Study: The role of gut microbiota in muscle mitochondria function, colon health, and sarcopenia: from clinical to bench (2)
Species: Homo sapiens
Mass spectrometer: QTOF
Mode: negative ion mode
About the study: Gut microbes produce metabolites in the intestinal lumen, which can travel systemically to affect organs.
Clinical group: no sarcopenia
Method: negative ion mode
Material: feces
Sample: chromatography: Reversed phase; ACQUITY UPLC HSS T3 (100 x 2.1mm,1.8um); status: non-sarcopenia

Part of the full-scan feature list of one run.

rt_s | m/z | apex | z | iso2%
463 | 509.255 | 4.4e2 | - | -
464 | 117.020 | 4.9e2 | - | -
464 | 567.297 | 3.1e2 | - | -
464 | 770.861 | 2.7e2 | - | -
464 | 437.341 | 1.2e3 | - | -
464 | 409.258 | 9.3e2 | - | -
464 | 499.329 | 7.7e2 | - | -
464 | 500.334 | 5.7e2 | - | -
464 | 376.233 | 4.9e2 | - | -
464 | 293.176 | 3.8e2 | - | -
465 | 198.907 | 4.5e2 | - | -
465 | 472.312 | 4.3e2 | - | -
465 | 335.222 | 3.0e2 | - | -
465 | 883.465 | 6.6e2 | - | -
466 | 946.462 | 5.8e2 | - | -
466 | 919.443 | 4.2e2 | - | -
466 | 474.261 | 7.5e2 | - | -
466 | 277.771 | 2.9e2 | - | -
466 | 500.913 | 2.6e2 | - | -
467 | 556.345 | 3.8e2 | - | -
467 | 195.768 | 3.4e2 | - | -
467 | 469.256 | 3.3e2 | - | -
467 | 423.229 | 1.2e3 | 1 | 38
467 | 447.310 | 1.1e3 | - | -
467 | 493.356 | 1.1e3 | - | -
467 | 494.361 | 7.0e2 | - | -
467 | 483.240 | 4.3e2 | - | -
467 | 550.091 | 3.7e2 | - | -
467 | 194.082 | 3.3e2 | - | -
467 | 548.095 | 3.3e2 | - | -
468 | 311.222 | 9.1e2 | - | -
468 | 189.861 | 3.6e2 | - | -
468 | 220.872 | 3.1e2 | - | -
468 | 316.135 | 4.1e2 | - | -
469 | 270.974 | 3.3e2 | - | -
469 | 525.250 | 2.9e2 | - | -
470 | 349.214 | 9.1e2 | - | -
470 | 376.233 | 7.4e2 | - | -
470 | 240.924 | 2.6e2 | - | -
470 | 451.215 | 4.5e2 | - | -
